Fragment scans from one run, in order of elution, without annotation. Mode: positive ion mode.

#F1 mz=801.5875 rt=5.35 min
147.1194:4.3
175.1162:5.3
227.1746:6.7
237.1795:6.2
245.1536:6.9
275.1960:5.5
319.2404:4.2
336.2889:4.1
337.2512:7.1
355.2620:93.6
356.2665:31.7
357.2784:32.2
358.2790:4.1
367.2440:10.3
373.2737:100.0
374.2758:12.4
375.2881:4.2
391.2843:32.8
393.2582:21.4
395.2814:5.1
410.3250:15.8
410.3810:4.2
411.3261:6.8
801.5872:4.9

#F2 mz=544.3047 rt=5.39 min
103.0378:6.9
119.0869:6.1
162.1126:100.0
163.1152:13.9
238.1616:4.6
341.1911:9.6
485.2295:9.8
486.2390:4.1
506.3253:6.5
544.3021:37.3

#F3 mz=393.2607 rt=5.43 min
109.0965:4.8
158.1084:4.5
227.1764:4.3
274.2509:7.2
343.2661:7.8
355.2645:36.7
373.2728:6.0
393.2589:100.0

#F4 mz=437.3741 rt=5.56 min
96.0633:2.7
98.0944:4.4
103.1205:4.4
105.0696:7.1
114.0904:6.3
142.0856:27.7
143.0892:9.9
159.1125:12.7
160.0920:4.7
160.1155:4.3
357.2784:3.9
395.2879:2.6
417.2849:3.9
419.3649:4.3
431.2537:2.6
434.3650:3.5
437.3729:100.0

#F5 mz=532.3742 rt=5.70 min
95.0596:8.5
112.0875:11.0
136.0854:6.8
154.0958:23.6
155.1006:3.9
329.3008:4.9
371.3031:6.7
396.3165:5.6
430.3415:17.4
431.3407:5.2
473.3316:4.9
490.3683:5.2
532.3746:100.0

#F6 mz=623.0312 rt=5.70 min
173.1293:40.8
287.9448:41.6
291.9350:45.4
292.9138:24.4
309.9585:50.0
311.9530:36.6
331.9490:47.0
393.9788:34.0
415.9747:32.5
457.9769:24.8
477.9870:33.2
540.0130:100.0
558.0168:48.5
623.0286:61.8

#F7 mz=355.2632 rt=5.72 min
147.1193:47.5
197.1906:33.5
209.1310:28.0
295.1940:27.5
299.1766:45.8
299.2193:100.0
355.2670:85.2

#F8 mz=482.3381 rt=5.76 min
124.0747:5.4
172.1131:4.2
211.1473:6.7
261.0260:5.1
322.2727:100.0
323.2787:19.7
337.2507:5.9
446.3067:5.6

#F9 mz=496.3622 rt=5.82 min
121.1018:5.3
130.0906:9.3
157.0980:10.6
187.1087:8.9
336.2880:74.9
337.2913:24.6
401.3384:11.8
494.3891:5.7
496.3633:100.0

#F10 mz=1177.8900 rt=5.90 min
175.1478:5.7
181.1223:4.2
189.1639:4.2
195.1378:5.3
215.1791:5.8
229.1952:4.1
243.2106:5.8
247.1693:4.1
275.2011:5.0
321.2581:5.6
339.2692:29.9
340.2724:5.8
357.2814:100.0
357.9106:11.9
358.2854:74.2
359.2862:22.5
375.2909:58.7
376.2935:12.6
393.3010:12.2
749.5737:13.6
750.5764:6.6
767.5848:11.8
768.5864:5.1
785.5961:70.5
786.5999:64.2
787.6015:41.7
788.6029:6.8

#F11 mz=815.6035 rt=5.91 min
319.2413:4.6
337.2529:9.7
357.2787:4.5
369.2800:100.0
370.2827:22.8
387.2905:86.4
388.2932:23.1
405.3008:25.0
406.3032:6.7
423.3108:11.5

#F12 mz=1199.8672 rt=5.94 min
357.2780:9.8
358.2797:4.4
415.2833:100.0
416.2857:34.0
433.2924:21.4
434.2977:6.7
807.5749:26.1
808.5789:19.3

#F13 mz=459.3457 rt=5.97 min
135.1160:10.1
280.2617:8.9
298.2737:46.5
299.2741:7.9
402.3406:5.6
457.3571:15.8
459.3433:100.0

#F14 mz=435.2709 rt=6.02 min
117.0666:3.0
121.0669:3.1
136.0789:5.9
141.0641:3.3
145.0979:6.2
147.1157:6.1
157.1041:3.0
163.1453:5.4
203.1768:6.1
295.1479:4.7
337.2652:5.1
383.3299:12.9
384.3270:3.8
401.3375:10.6
433.2634:8.0
435.2710:100.0

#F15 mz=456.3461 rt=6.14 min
91.0494:4.1
103.0531:3.7
121.0645:53.5
122.0660:5.6
147.1151:3.4
149.1380:4.4
159.1250:3.4
167.1320:4.2
180.1004:18.7
185.1324:2.7
201.1660:4.0
215.1795:4.8
227.1769:3.6
253.1907:2.3
254.2078:2.7
255.2036:4.0
283.2426:3.5
336.2875:6.1
337.2868:3.8
365.3176:17.8
366.3206:8.3
383.3283:12.6
384.3341:14.6
385.3398:2.5
401.3398:6.4
454.3862:2.3
456.3465:100.0

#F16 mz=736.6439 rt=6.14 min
252.2658:7.6
265.2703:4.3
282.2784:100.0
283.2821:18.0
300.2898:64.0
301.2915:14.7
302.2949:4.2
377.2636:4.4

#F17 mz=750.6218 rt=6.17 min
252.2705:7.6
264.2675:12.1
282.2794:100.0
283.2842:15.6
300.2885:81.6
301.2918:15.8
314.2078:6.9
377.2729:5.6
457.3253:5.4
748.5944:5.8

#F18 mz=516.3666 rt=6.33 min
121.0641:50.1
121.0997:8.6
122.0707:5.0
124.9991:6.7
137.1314:7.8
139.0564:7.5
175.1507:5.0
184.0732:100.0
236.2362:12.3
245.2276:7.4
263.2349:14.3
344.2950:5.0
356.2939:58.5
357.2990:16.3
513.3253:8.1
514.3334:7.2
516.3665:61.0

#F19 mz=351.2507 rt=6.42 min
335.2559:3.9
349.1958:11.7
349.2314:9.3
351.2502:100.0

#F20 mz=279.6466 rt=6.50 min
104.1063:58.3
112.9916:47.9
124.9964:82.8
131.0031:38.3
136.9294:36.1
147.0405:26.1
180.9560:17.7
184.0722:100.0
216.9777:25.2
240.0968:35.6

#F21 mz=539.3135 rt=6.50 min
104.1063:56.6
105.1119:5.5
146.9823:29.1
164.9917:11.5
176.9927:8.4
184.0802:9.3
240.1068:5.8
319.1968:16.1
337.2705:36.2
338.2792:14.3
355.2088:5.9
359.2573:5.6
399.1611:5.9
473.1888:13.7
483.2467:100.0
484.2483:16.7
539.3152:24.1

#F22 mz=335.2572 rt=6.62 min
261.2560:9.6
263.2330:11.8
298.2863:11.1
303.2699:21.3
320.2943:100.0

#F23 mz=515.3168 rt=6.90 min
104.1068:43.0
137.0452:11.0
146.9811:25.6
313.2728:33.0
314.2764:4.5
415.2264:5.7
459.2491:100.0
460.2512:8.6
478.3272:4.1
515.3145:20.8

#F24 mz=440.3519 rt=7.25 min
105.0702:27.9
106.0707:2.2
114.0894:7.2
121.0669:3.9
146.0939:4.0
147.1187:4.3
160.0955:18.1
164.1063:25.2
165.1121:7.3
191.1781:2.4
206.1191:3.8
355.2667:4.1
438.2953:4.6
438.3607:7.5
440.3517:100.0

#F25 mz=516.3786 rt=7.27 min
95.0610:3.5
112.0836:6.5
136.0612:4.7
154.0957:11.4
263.2323:3.4
303.2650:5.6
355.2810:3.6
357.2840:3.8
370.3038:4.4
397.3158:12.2
415.3367:6.7
449.2475:7.7
457.3432:11.9
474.3640:9.4
475.3692:4.6
486.4065:6.1
516.3793:100.0

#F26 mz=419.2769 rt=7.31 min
122.0584:6.5
150.0901:4.6
152.1077:3.7
162.0912:4.2
352.2997:3.6
370.3087:39.3
371.3105:12.0
387.3368:84.4
388.3390:28.3
389.3444:5.6
419.2761:100.0

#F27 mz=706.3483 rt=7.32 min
135.0546:16.0
166.0221:4.6
204.0632:7.8
205.0670:4.8
236.0345:26.4
336.0999:8.2
337.1029:15.4
338.1062:7.1
351.2502:14.0
370.0836:54.7
371.0863:11.0
372.0833:7.5
409.2910:7.8
412.2965:7.4
471.3217:12.2
472.3233:6.3
588.2869:4.8
646.3232:6.3
703.3687:4.7
706.3466:100.0

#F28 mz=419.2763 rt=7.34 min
98.0609:6.8
108.0427:4.9
110.0599:7.6
128.1057:3.5
152.1067:3.3
300.2683:3.3
317.2473:3.9
318.2745:4.2
370.3098:32.5
371.3172:4.9
387.3351:62.2
388.3395:27.6
417.3434:6.5
419.2768:100.0

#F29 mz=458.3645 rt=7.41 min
121.0658:87.4
122.0683:10.1
139.0509:7.4
180.1021:78.3
181.1053:6.0
458.3644:100.0

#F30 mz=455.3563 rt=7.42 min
121.0647:100.0
144.0813:4.2
180.1020:68.0

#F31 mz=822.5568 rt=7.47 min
341.3068:18.9
342.3068:4.1
355.2629:14.4
356.2697:9.2
357.2663:12.2
401.3466:3.4
413.2642:42.5
414.2675:12.7
415.2665:6.9
420.2750:3.5
431.2794:7.1
432.2784:4.6
433.2847:5.4
526.3168:6.3
532.3325:4.5
818.6022:3.9
819.6042:3.9
822.5547:100.0

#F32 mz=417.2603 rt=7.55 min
105.0693:7.3
114.0664:4.1
119.0859:2.3
164.1058:4.4
165.1124:2.0
175.1505:3.5
189.1634:3.0
206.1210:3.1
315.2325:2.8
398.3144:2.6
399.3184:4.1
400.3237:2.6
415.2502:4.2
415.3063:2.2
417.2612:100.0

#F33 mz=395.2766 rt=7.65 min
107.0890:6.4
121.0637:5.6
135.1149:5.9
153.1267:6.9
185.1329:6.2
203.1777:5.8
239.2364:5.4
299.2349:7.1
317.2492:42.4
318.2485:12.3
355.2537:5.7
393.2610:7.2
395.2746:100.0

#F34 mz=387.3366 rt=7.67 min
109.1019:6.8
134.0892:4.4
148.0742:7.4
152.0914:4.4
159.1160:4.6
205.1853:4.9
255.2070:4.6
342.3197:4.0
367.3330:11.8
385.2569:5.7
385.3524:5.9
387.3371:100.0

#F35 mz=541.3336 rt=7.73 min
144.0819:5.4
211.0465:5.2
245.1542:6.0
351.2582:4.3
359.1815:4.5
541.3334:100.0

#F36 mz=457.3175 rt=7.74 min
109.0970:5.2
121.0636:8.5
137.0455:100.0
138.0455:13.0
159.0910:4.3
180.1009:8.4
345.1893:5.5
356.3275:7.7
398.3171:4.1
457.3177:97.6

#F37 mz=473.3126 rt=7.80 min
110.0344:18.9
123.0772:4.5
136.0140:11.9
137.0449:6.9
153.0400:100.0
154.0273:9.2
184.0737:7.4
229.1933:6.0
303.2683:23.8
304.2687:8.6
471.2814:9.1
473.3119:64.9

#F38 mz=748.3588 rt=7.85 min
135.0565:23.4
136.0565:4.7
166.0198:4.6
204.0692:4.7
205.0711:9.5
236.0332:19.2
337.1027:14.2
353.2630:8.8
370.0827:82.8
371.0849:12.7
453.3003:7.2
505.2956:8.3
513.3288:16.1
646.3225:5.3
647.3337:6.4
688.3354:5.1
748.3600:100.0

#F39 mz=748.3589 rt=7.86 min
103.0385:4.8
135.0548:27.9
136.0583:8.8
166.0168:4.4
167.0284:7.9
204.0644:8.5
236.0340:15.5
336.0926:4.1
337.1018:15.3
338.0992:6.0
370.0835:100.0
371.0862:17.4
372.0832:5.1
411.2977:10.4
453.3053:4.7
511.3302:5.1
513.3318:10.9
514.3324:9.2
515.3339:5.5
516.3319:4.2
646.3286:11.3
748.3582:79.8

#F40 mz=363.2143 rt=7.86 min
361.2726:9.6
363.2138:100.0

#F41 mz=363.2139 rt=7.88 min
361.2714:43.3
361.3200:5.7
363.2134:100.0

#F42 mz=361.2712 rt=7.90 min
136.0790:4.9
251.1539:2.8
265.2488:3.1
359.2541:3.7
361.2714:100.0

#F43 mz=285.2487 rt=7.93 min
119.0848:53.0
135.1182:35.1
145.1018:60.0
211.2059:100.0
229.2154:66.5

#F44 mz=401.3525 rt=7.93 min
118.0855:7.0
139.1191:5.1
163.1169:4.3
166.1112:6.5
323.1877:4.7
382.3328:17.3
399.3256:4.1
401.3527:100.0

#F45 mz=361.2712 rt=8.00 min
148.1114:4.0
266.2823:2.9
323.2570:3.2
342.3199:2.8
357.0927:3.0
359.2547:16.8
359.3412:4.2
361.2715:100.0

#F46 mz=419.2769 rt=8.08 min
417.2603:6.5
419.2749:100.0

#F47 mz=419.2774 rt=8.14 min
137.0591:19.1
138.0609:1.6
147.1175:1.6
161.1138:1.5
165.0889:3.8
177.0903:2.0
178.0894:2.4
217.1206:4.0
399.2928:2.1
417.1912:3.7
417.3354:12.9
419.2773:100.0

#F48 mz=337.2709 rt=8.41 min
147.1139:7.8
159.1143:5.1
335.2531:12.1
337.2711:100.0

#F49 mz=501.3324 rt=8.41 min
95.0849:4.6
121.0628:7.7
121.1049:5.2
139.0489:13.0
177.1654:5.6
180.0990:4.6
311.2579:4.9
499.3478:6.2
501.3315:100.0

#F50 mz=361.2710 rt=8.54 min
136.1108:5.9
136.1404:2.2
276.2726:2.7
341.3068:4.6
344.3279:6.5
345.3367:3.2
359.2549:7.2
361.2706:100.0

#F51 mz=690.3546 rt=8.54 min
135.0540:20.7
151.0501:42.9
162.1332:7.3
167.0225:10.2
177.1620:6.8
180.1010:20.2
184.0761:6.5
204.0650:10.6
236.0341:19.3
237.0372:6.3
238.0290:7.9
262.0452:6.9
282.2771:11.8
303.2701:6.4
333.2383:43.8
337.0992:6.7
338.1101:10.4
339.1147:6.6
351.2480:22.5
361.2701:100.0
362.2746:21.4
363.2805:12.0
370.0816:24.8
377.2661:44.3
378.2700:18.7
455.3248:85.9
456.3254:14.0
690.3528:96.8

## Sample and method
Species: Homo sapiens
Mass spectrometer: maXis
Study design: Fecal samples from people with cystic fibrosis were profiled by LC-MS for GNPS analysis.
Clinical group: cystic fibrosis
Material: feces
Study: CF Fecal study
Accession: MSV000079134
